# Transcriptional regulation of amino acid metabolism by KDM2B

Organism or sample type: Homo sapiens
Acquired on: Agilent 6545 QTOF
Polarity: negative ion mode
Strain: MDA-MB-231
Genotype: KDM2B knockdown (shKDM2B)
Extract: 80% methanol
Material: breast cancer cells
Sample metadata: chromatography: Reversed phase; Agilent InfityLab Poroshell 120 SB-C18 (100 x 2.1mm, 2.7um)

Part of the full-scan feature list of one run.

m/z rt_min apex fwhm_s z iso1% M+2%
282.778 1.19 1.3e6 4 - - -
440.681 1.19 1.2e6 3 - - -
618.551 1.19 1.2e6 3 1 38 -
794.425 1.19 1.2e6 3 - - -
468.702 1.19 1.1e6 5 1 27 72
342.734 1.19 1.0e6 4 - - -
796.420 1.19 1.0e6 3 - - -
352.784 1.19 1.0e6 6 - - -
412.740 1.19 9.5e5 4 - - -
526.659 1.19 9.1e5 5 1 30 101
576.565 1.19 9.0e5 3 - - -
344.731 1.19 8.6e5 3 - - -
676.509 1.19 8.5e5 3 1 29 75
508.670 1.19 8.3e5 3 - - -
616.553 1.19 8.2e5 3 - - -
498.639 1.19 8.2e5 3 - - -
398.729 1.19 8.1e5 3 - - -
578.563 1.19 8.1e5 3 - - -
584.619 1.19 7.9e5 4 1 16 101
518.607 1.19 7.9e5 3 - - -
402.689 1.19 7.8e5 3 - - -
400.692 1.19 7.6e5 3 - - -
485.668 1.19 7.6e5 3 - - -
644.575 1.19 7.5e5 4 - - -
350.786 1.19 7.3e5 6 - - -
792.427 1.19 7.3e5 3 - - -
458.652 1.19 6.7e5 3 - - -
574.569 1.19 6.7e5 4 - - -
460.648 1.19 6.7e5 3 - - -
486.666 1.19 6.3e5 4 - - -
516.611 1.19 6.3e5 3 - - -
556.597 1.19 6.1e5 3 - - -
515.647 1.19 6.1e5 3 - - -
798.417 1.19 5.8e5 3 - - -
530.654 1.19 5.3e5 3 - - -
573.606 1.19 5.1e5 3 - - -
680.503 1.19 5.1e5 3 - - -
642.578 1.19 5.0e5 4 1 25 -
545.623 1.19 5.0e5 3 - - -
624.588 1.19 4.7e5 3 - - -
543.626 1.19 4.7e5 3 - - -
810.400 1.19 4.6e5 3 - - -
790.431 1.19 4.3e5 3 - - -
354.780 1.19 4.2e5 7 - - -
166.860 1.19 4.2e5 5 - - -
812.396 1.19 4.1e5 3 - - -
603.582 1.19 4.1e5 3 - - -
808.401 1.19 4.0e5 3 - - -
646.572 1.19 3.9e5 5 - - -
466.704 1.19 3.9e5 5 - - -
674.513 1.19 3.8e5 3 - - -
589.572 1.19 3.6e5 3 - - -
634.526 1.19 3.6e5 3 - - -
542.630 1.19 3.5e5 4 - - -
551.612 1.19 3.5e5 3 - - -
649.526 1.19 3.4e5 3 - - -
168.857 1.19 3.4e5 5 - - -
702.537 1.19 3.3e5 4 - - -
379.743 1.19 3.3e5 4 - - -
388.761 1.20 3.6e6 5 - - -
397.731 1.20 9.8e5 5 - - -
448.717 1.20 9.3e5 3 - - -
399.728 1.20 6.0e5 3 - - -
484.668 1.20 5.7e5 4 - - -
457.687 1.20 5.7e5 3 - - -
320.935 1.20 5.7e5 3 - - -
369.749 1.20 4.8e5 5 - - -
368.750 1.20 4.3e5 3 - - -
494.811 1.20 4.0e5 3 - - -
436.852 1.20 4.0e5 3 - - -
391.912 1.20 3.8e5 3 - - -
429.728 1.20 3.5e5 5 - - -
704.532 1.20 3.5e5 3 - - -
451.868 1.20 3.4e5 3 - - -
239.925 1.20 3.2e5 3 - - -
145.061 1.21 9.4e6 4 - - -
330.802 1.21 4.3e6 5 - - -
260.980 1.21 1.3e6 4 - - -
203.020 1.21 1.1e6 4 - - -
181.038 1.21 8.4e5 4 - - -
132.029 1.21 8.1e5 4 - - -
181.965 1.21 7.9e5 4 - - -
318.938 1.21 6.1e5 3 - - -
399.862 1.21 3.9e5 3 - - -
401.859 1.21 3.9e5 3 - - -
205.017 1.21 3.8e5 4 - - -
275.994 1.21 3.6e5 4 - - -
393.909 1.21 3.5e5 3 - - -
343.901 1.21 3.4e5 3 - - -
242.051 1.21 3.4e5 4 - - -
321.919 1.21 3.3e5 3 - - -
215.032 1.22 1.3e8 5 1 7 33
146.045 1.22 2.4e7 4 1 5 1
212.886 1.22 1.1e7 5 - - -
272.843 1.22 6.7e6 4 - - -
204.004 1.22 5.2e6 4 - - -
124.006 1.22 2.3e6 5 - - -
225.986 1.22 2.2e6 4 - - -
248.864 1.22 1.7e6 5 - - -
213.017 1.22 1.7e6 4 - - -
206.001 1.22 1.6e6 3 - - -
80.973 1.22 1.5e6 8 - - -
168.042 1.22 1.3e6 4 - - -
283.946 1.22 1.1e6 4 - - -
261.963 1.22 1.0e6 3 - - -
102.055 1.22 8.6e5 3 - - -
330.950 1.22 8.3e5 3 - - -
220.032 1.22 7.8e5 4 - - -
367.106 1.22 7.8e5 3 1 17 -
227.983 1.22 6.8e5 3 - - -
118.050 1.22 6.6e5 5 - - -
219.045 1.22 6.3e5 5 - - -
403.904 1.22 6.2e5 3 - - -
292.073 1.22 6.1e5 5 - - -
332.948 1.22 6.0e5 5 - - -
263.960 1.22 6.0e5 3 - - -
285.942 1.22 6.0e5 4 - - -
280.036 1.22 5.6e5 3 - - -
245.043 1.22 5.5e5 5 - - -
288.817 1.22 5.4e5 4 - - -
138.913 1.22 4.2e5 5 - - -
243.039 1.22 4.1e5 3 - - -
472.742 1.22 3.9e5 3 - - -
405.900 1.22 3.8e5 3 - - -
380.938 1.22 3.8e5 3 - - -
450.909 1.22 3.5e5 3 - - -
452.907 1.22 3.4e5 3 - - -
222.915 1.22 3.4e5 3 - - -
96.968 1.23 6.7e7 5 1 0 1
154.927 1.23 2.9e7 5 - - -
132.945 1.23 1.3e7 5 - - -
156.924 1.23 9.8e6 5 - - -
274.888 1.23 5.8e6 4 - - -
126.904 1.23 3.8e6 4 - - -
277.033 1.23 2.8e6 3 - - -
266.005 1.23 2.6e6 3 1 7 -
334.843 1.23 2.3e6 4 - - -
392.802 1.23 2.1e6 3 - - -
394.846 1.23 2.0e6 4 - - -
250.861 1.23 1.9e6 5 - - -
276.884 1.23 1.7e6 4 - - -
334.992 1.23 1.5e6 3 - - -
244.023 1.23 1.3e6 3 - - -
450.760 1.23 1.2e6 4 - - -
452.804 1.23 1.1e6 4 - - -
136.916 1.23 1.1e6 5 - - -
128.034 1.23 1.0e6 4 - - -
385.964 1.23 8.3e5 3 - - -
396.992 1.23 7.3e5 3 - - -
287.987 1.23 7.2e5 3 - - -
198.917 1.23 6.8e5 3 - - -
454.803 1.23 6.5e5 4 - - -
392.951 1.23 6.5e5 3 - - -
170.901 1.23 6.4e5 5 - - -
345.946 1.23 6.4e5 3 - - -
323.963 1.23 6.1e5 3 - - -
363.982 1.23 5.9e5 3 - - -
179.055 1.23 5.8e5 8 - - -
514.805 1.23 5.2e5 3 - - -
381.922 1.23 5.2e5 3 - - -
312.861 1.23 5.1e5 5 - - -
512.761 1.23 4.9e5 4 - - -
394.947 1.23 4.7e5 3 - - -
336.989 1.23 4.3e5 3 - - -
254.902 1.23 4.2e5 5 - - -
454.951 1.23 4.2e5 3 - - -
443.923 1.23 4.0e5 3 - - -
187.037 1.23 3.9e5 5 - - -
326.110 1.23 3.7e5 3 - - -
228.860 1.23 3.7e5 3 - - -
572.763 1.23 3.3e5 3 - - -
194.946 1.24 8.8e6 4 - - -
216.928 1.24 7.8e6 5 - - -
135.029 1.24 6.1e6 5 1 4 -
176.935 1.24 2.7e6 4 - - -
336.888 1.24 2.7e6 3 - - -
314.906 1.24 2.6e6 4 - - -
252.905 1.24 1.6e6 4 - - -
142.974 1.24 1.4e6 6 - - -
310.864 1.24 8.7e5 4 - - -
434.865 1.24 8.4e5 3 - - -
292.923 1.24 7.8e5 3 - - -
412.883 1.24 6.6e5 3 - - -
456.847 1.24 6.4e5 3 - - -
396.843 1.24 5.9e5 3 - - -
510.763 1.24 5.2e5 3 - - -
307.115 1.24 4.9e5 4 - - -
196.842 1.24 4.2e5 5 - - -
343.091 1.24 3.5e5 5 - - -
570.720 1.24 3.3e5 4 - - -
308.099 1.25 9.8e5 6 - - -
263.017 1.25 4.1e5 3 - - -
225.061 1.25 3.9e5 10 - - -
82.953 1.27 2.9e6 8 - - -
84.950 1.28 1.3e6 8 - - -
130.061 1.28 1.0e6 4 - - -
166.038 1.28 8.6e5 4 - - -
88.039 1.28 7.8e5 4 - - -
748.017 1.28 5.2e5 8 1 18 -
166.974 1.28 4.6e5 7 - - -
197.022 1.28 4.3e5 8 - - -
256.060 1.29 7.8e6 6 1 9 34
607.077 1.29 1.8e6 10 - - -
168.990 1.29 6.3e5 7 - - -
726.034 1.29 6.0e5 8 1 20 -
402.012 1.29 3.4e5 9 - - -
197.808 1.30 5.2e6 6 - - -
195.810 1.30 4.0e6 6 1 2 -
199.804 1.30 2.5e6 6 - - -
160.841 1.30 1.5e6 8 - - -
162.838 1.30 1.4e6 9 - - -
304.045 1.30 6.2e5 5 1 9 34
201.801 1.30 5.1e5 6 - - -
164.835 1.30 4.6e5 8 - - -
213.010 1.31 3.7e5 3 - - -
160.060 1.31 3.4e5 4 - - -
338.988 1.32 4.5e5 12 - - -
161.045 1.34 7.5e5 24 - - -
606.075 1.35 9.0e6 10 - - -
686.017 1.35 9.0e5 8 1 24 32
608.080 1.35 4.5e5 10 1 20 -
628.057 1.36 2.4e6 9 1 21 5
347.075 1.36 7.5e5 6 1 13 32
207.836 1.36 3.9e5 7 - - -
743.973 1.36 3.7e5 7 1 25 60
205.839 1.37 3.8e5 7 - - -
565.048 1.39 5.5e5 22 - - -
105.018 1.41 4.3e6 4 1 4 -
483.981 1.41 3.0e6 4 1 11 31
322.044 1.41 1.5e6 4 - - -
545.982 1.41 9.6e5 4 1 12 -
563.921 1.41 6.0e5 4 - - -
159.010 1.41 6.0e5 8 - - -
567.964 1.41 4.8e5 4 1 14 -
426.022 1.42 3.4e7 4 1 11 3
448.004 1.42 1.4e6 4 1 12 3
494.011 1.42 1.4e6 4 1 13 -
558.064 1.42 9.6e5 4 1 18 -
524.000 1.42 7.5e5 4 - - -
547.958 1.42 5.9e5 4 1 15 29
853.053 1.42 5.1e5 3 1 24 -
199.001 1.42 4.7e5 3 - - -
207.050 1.42 4.5e5 25 1 10 -
166.017 1.42 4.5e5 4 - - -
875.033 1.42 4.2e5 3 1 23 -
515.993 1.42 3.5e5 4 1 13 -
897.018 1.42 3.5e5 4 1 30 -
505.988 1.43 7.7e6 8 1 11 -
402.996 1.43 1.3e6 23 1 11 -
604.071 1.43 4.1e5 4 1 16 -
133.013 1.44 6.8e7 3 1 4 1
442.018 1.44 5.5e6 5 1 11 3
115.002 1.44 3.2e6 3 - - -
527.971 1.44 1.8e6 12 1 10 3
176.935 1.44 1.5e6 17 - - -
582.027 1.44 5.8e5 3 1 18 -
742.071 1.44 4.7e5 3 1 27 8
499.976 1.44 4.3e5 6 - - -
464.000 1.44 3.8e5 6 1 11 -
102.018 1.44 3.8e5 3 - - -
323.029 1.45 5.9e6 4 1 9 2
87.007 1.45 2.9e6 5 1 3 -
289.018 1.45 1.0e6 3 - - -
192.969 1.45 8.3e5 3 1 4 -
252.973 1.45 6.8e5 4 1 4 -
248.931 1.45 4.6e5 3 - - -
270.913 1.45 4.4e5 4 - - -
201.001 1.45 3.5e5 4 - - -
585.929 1.45 3.3e5 13 - - -
457.051 1.45 3.3e5 3 - - -
380.988 1.46 7.0e5 4 1 10 32
146.045 1.49 5.7e6 4 1 6 1
112.039 1.49 2.6e6 6 - - -
190.017 1.49 2.5e6 7 - - -
247.976 1.49 1.0e6 4 - - -
204.004 1.49 7.3e5 4 - - -
269.959 1.49 5.1e5 4 - - -
249.974 1.49 3.6e5 4 - - -
102.955 1.51 2.1e6 18 - - -
189.033 1.51 5.2e5 4 - - -
162.838 1.52 6.7e5 9 1 2 31
160.841 1.52 6.6e5 9 - - -
101.023 1.54 1.5e6 6 - - -
116.070 1.54 4.4e5 4 - - -
145.013 1.55 4.5e6 4 - - -
202.972 1.55 6.5e5 4 - - -
224.954 1.55 4.4e5 4 - - -
166.995 1.55 3.5e5 4 - - -
346.056 1.57 1.3e7 4 1 10 2
404.015 1.57 2.3e6 4 1 11 31
414.044 1.57 9.2e5 4 1 12 -
588.077 1.57 5.6e5 5 1 22 -
444.033 1.57 5.1e5 4 1 11 -
461.973 1.57 5.0e5 4 1 11 62
164.956 1.58 6.3e5 18 - - -
112.984 1.59 4.3e7 5 1 2 -
197.807 1.59 1.6e6 5 1 3 48
195.810 1.59 1.3e6 5 1 2 -
187.072 1.59 1.0e6 4 - - -
226.978 1.59 7.9e5 4 - - -
134.046 1.59 5.7e5 7 - - -
248.960 1.59 5.0e5 5 - - -
142.995 1.59 3.9e5 13 - - -
180.972 1.59 3.5e5 9 - - -
362.051 1.62 2.1e6 4 1 10 -
364.035 1.62 1.5e6 3 - - -
386.017 1.62 1.4e6 3 - - -
396.045 1.62 5.5e5 3 - - -
366.032 1.62 5.4e5 2 - - -
388.014 1.62 4.1e5 3 - - -
328.058 1.63 6.3e6 8 1 10 4
657.126 1.63 9.1e5 3 - - -
669.136 1.63 4.6e5 3 1 23 -
206.066 1.63 3.8e5 3 - - -
133.013 1.63 3.7e5 6 - - -
635.144 1.64 5.0e6 5 1 25 10
404.053 1.64 2.0e6 6 1 12 -
322.072 1.64 7.9e5 5 1 13 -
942.229 1.64 7.8e5 4 1 42 16
342.054 1.64 6.8e5 6 1 12 43
261.073 1.64 4.7e5 4 - - -
711.140 1.64 3.6e5 4 1 31 -
390.039 1.64 3.3e5 3 - - -
306.076 1.65 1.5e8 6 1 11 4
613.163 1.65 2.7e7 4 1 24 9
338.067 1.65 9.4e6 5 1 11 4
920.243 1.65 2.0e6 3 1 47 23
272.089 1.65 9.8e5 5 1 11 -
645.151 1.65 8.2e5 4 1 29 13
304.061 1.65 8.2e5 4 - - -
231.062 1.65 8.0e5 4 1 10 -
354.062 1.65 7.4e5 5 1 12 -
288.066 1.65 4.0e5 8 1 10 -
260.071 1.65 3.7e5 4 - - -
1073.786 1.65 3.5e5 3 2 132 -
643.171 1.65 3.3e5 4 1 25 -
174.040 1.68 1.1e7 4 1 6 1
969.185 1.68 2.7e6 4 1 38 15
481.126 1.68 3.7e5 4 1 23 -
694.129 1.68 3.3e5 5 1 35 -
187.041 1.69 1.5e7 5 1 7 -
662.103 1.69 6.2e6 4 1 26 6
186.045 1.69 3.5e6 5 - - -
540.053 1.69 7.5e5 5 1 24 -
179.055 1.69 7.1e5 3 - - -
119.034 1.69 5.4e5 5 - - -
89.023 1.70 2.1e8 4 1 3 -
698.079 1.70 8.7e5 4 1 33 37
135.029 1.70 7.6e5 5 1 5 -
148.042 1.70 5.5e5 6 - - -
991.166 1.70 5.3e5 4 1 26 21
201.037 1.71 3.8e6 4 1 7 4
173.025 1.71 8.0e5 5 - - -
115.019 1.71 5.9e5 6 - - -
386.017 1.71 4.9e5 4 1 11 -
720.062 1.71 3.3e5 4 1 22 37
157.011 1.72 2.2e6 5 1 6 -
148.979 1.72 7.7e5 4 - - -
208.983 1.72 4.3e5 3 - - -
217.082 1.73 1.1e6 2 - - -
527.971 1.73 3.6e5 15 1 15 -
303.034 1.75 4.4e5 4 - - -
154.927 1.75 3.8e5 12 - - -
129.018 1.75 3.3e5 6 - - -
401.016 1.75 3.3e5 7 1 9 -
167.020 1.76 2.7e6 4 1 5 -
270.960 1.76 5.3e5 6 1 8 -
191.019 1.77 5.3e7 5 1 7 1
248.978 1.77 1.6e6 6 1 7 31
111.007 1.77 1.6e6 5 - - -
405.030 1.77 1.2e6 4 1 14 3
217.016 1.78 8.9e5 4 - - -
259.007 1.78 8.5e5 6 1 9 -
310.979 1.78 3.7e5 6 1 9 -
213.001 1.78 3.6e5 6 1 8 -
427.010 1.78 3.6e5 5 1 14 -
280.989 1.79 3.6e5 6 - - -
92.927 1.82 6.5e5 11 - - -
102.955 1.83 6.3e5 10 - - -
94.924 1.83 4.7e5 11 - - -
168.066 1.84 3.2e6 4 1 8 1
204.043 1.84 3.3e5 4 - - -
468.130 1.86 4.8e6 6 1 19 3
490.111 1.86 5.2e5 6 1 19 3
290.089 1.90 2.3e6 6 1 12 2
196.022 1.91 2.3e6 7 1 8 -
185.993 1.91 2.2e6 7 1 5 33
288.877 1.91 1.3e6 8 - - -
290.874 1.91 1.2e6 8 - - -
166.008 1.92 6.1e5 6 - - -
292.871 1.92 4.0e5 7 1 7 12
128.034 1.94 2.0e8 5 1 6 1
257.078 1.94 1.6e7 4 1 11 1
279.060 1.94 9.1e6 5 1 10 2
226.011 1.94 1.7e6 5 1 5 -
164.011 1.94 1.7e6 6 - - -
430.084 1.94 7.7e5 4 1 17 -
247.994 1.94 6.7e5 4 - - -
232.027 1.94 6.2e5 5 1 9 -
174.040 1.94 4.5e5 5 - - -
